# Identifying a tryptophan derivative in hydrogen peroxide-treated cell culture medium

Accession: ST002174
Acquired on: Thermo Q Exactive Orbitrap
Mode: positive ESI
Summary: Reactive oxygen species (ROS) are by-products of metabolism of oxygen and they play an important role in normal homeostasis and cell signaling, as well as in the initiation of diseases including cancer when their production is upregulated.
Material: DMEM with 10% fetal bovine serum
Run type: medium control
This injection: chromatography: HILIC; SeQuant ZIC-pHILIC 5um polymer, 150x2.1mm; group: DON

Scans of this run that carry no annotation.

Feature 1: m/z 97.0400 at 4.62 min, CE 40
51.2918 5%, 69.0454 62%, 97.0401 100%

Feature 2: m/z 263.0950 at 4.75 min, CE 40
70.0658 20%, 78.8939 19%, 131.8938 17%, 218.0253 90%, 218.0510 25%, 263.0954 100%

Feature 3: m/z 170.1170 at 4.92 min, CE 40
51.2909 78%, 63.0573 88%, 88.3958 83%, 115.4057 100%, 142.5921 89%

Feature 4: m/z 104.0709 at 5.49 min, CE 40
54.0964 84%, 78.0908 100%, 88.3548 87%

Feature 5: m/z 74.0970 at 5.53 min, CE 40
74.0609 3%, 74.0970 100%

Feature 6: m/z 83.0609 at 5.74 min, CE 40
69.4945 100%

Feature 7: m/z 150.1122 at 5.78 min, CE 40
56.5469 69%, 69.2196 48%, 114.6729 46%, 150.1123 100%

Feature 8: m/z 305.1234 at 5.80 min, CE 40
112.0874 67%, 151.0583 29%, 156.0761 22%, 217.8982 100%, 217.9238 35%, 262.1382 24%, 289.0995 24%

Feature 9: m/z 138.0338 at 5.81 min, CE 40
61.0024 16%, 90.0004 2%, 91.0258 100%, 98.0777 2%, 108.0107 2%, 138.0343 15%

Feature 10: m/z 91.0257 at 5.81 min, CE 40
56.5518 19%, 58.9371 17%, 61.0027 38%, 65.6095 17%, 69.6888 18%, 69.8668 18%, 78.2704 23%, 91.0257 100%

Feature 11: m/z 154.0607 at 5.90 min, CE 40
53.8667 8%, 56.5515 8%, 59.7343 8%, 81.2982 8%, 87.8822 7%, 103.4751 9%, 115.4063 10%, 133.8437 7%, 154.0607 100%

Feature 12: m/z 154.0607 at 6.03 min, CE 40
55.2037 77%, 56.5477 100%, 60.4223 75%, 69.3201 68%, 72.7972 76%, 74.3734 67%, 100.5278 82%, 127.0697 94%

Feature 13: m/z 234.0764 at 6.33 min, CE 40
133.8426 24%, 144.9927 57%, 218.7361 100%, 234.0763 98%

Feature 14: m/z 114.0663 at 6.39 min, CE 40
55.7110 13%, 63.4056 13%, 114.0659 100%

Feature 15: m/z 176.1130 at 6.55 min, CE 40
51.0163 4%, 111.0815 14%, 129.1048 100%, 157.0875 6%, 176.1131 8%

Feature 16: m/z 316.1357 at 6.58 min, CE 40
78.2676 9%, 100.5298 9%, 106.1759 6%, 143.0314 29%, 177.5488 7%, 196.0941 100%, 221.3693 17%, 221.3918 7%, 232.4953 6%, 316.1365 61%

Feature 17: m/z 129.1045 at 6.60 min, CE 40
57.0528 3%, 98.0780 7%, 100.0941 7%, 100.1004 2%, 101.0697 5%, 111.0814 42%, 129.1047 100%

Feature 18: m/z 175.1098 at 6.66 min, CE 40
72.0815 22%, 110.1424 14%, 128.1014 100%

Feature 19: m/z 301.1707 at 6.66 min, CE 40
61.1752 14%, 74.0582 13%, 88.3554 16%, 98.2413 16%, 148.1476 14%, 181.7160 14%, 214.5524 14%, 217.2913 100%

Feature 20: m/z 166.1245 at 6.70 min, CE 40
54.6131 8%, 61.3622 8%, 103.0547 16%, 109.4566 11%, 120.0810 100%, 151.9628 8%

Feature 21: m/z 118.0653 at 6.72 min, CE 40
53.2719 96%, 59.8148 83%, 62.6587 78%, 77.7142 97%, 94.5146 100%

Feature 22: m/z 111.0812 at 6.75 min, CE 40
57.0527 26%, 83.0596 7%, 101.0698 29%, 111.0814 100%

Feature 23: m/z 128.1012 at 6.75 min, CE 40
52.7702 6%, 56.7500 6%, 57.7777 6%, 60.5021 5%, 62.5972 6%, 75.1232 6%, 77.2205 6%, 99.0904 9%, 110.0780 47%, 128.1011 100%

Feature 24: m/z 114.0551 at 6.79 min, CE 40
61.1729 26%, 63.6664 28%, 65.2063 28%, 68.0502 100%, 85.0748 78%

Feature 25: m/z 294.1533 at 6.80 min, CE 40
175.1169 43%, 259.1354 53%, 265.0693 36%, 277.1447 100%, 279.2639 35%

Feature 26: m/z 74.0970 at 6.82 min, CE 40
53.5198 3%, 54.1872 2%, 55.7127 3%, 61.3238 3%, 66.0533 3%, 74.0970 100%

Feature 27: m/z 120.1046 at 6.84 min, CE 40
100.9976 22%, 103.0547 100%

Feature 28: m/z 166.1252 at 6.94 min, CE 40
60.0485 6%, 103.0545 18%, 120.0809 100%, 157.0809 8%

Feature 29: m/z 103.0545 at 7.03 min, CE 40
67.1515 100%

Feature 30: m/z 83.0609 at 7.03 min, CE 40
53.8720 86%, 62.6571 95%, 64.1596 92%, 69.8141 100%
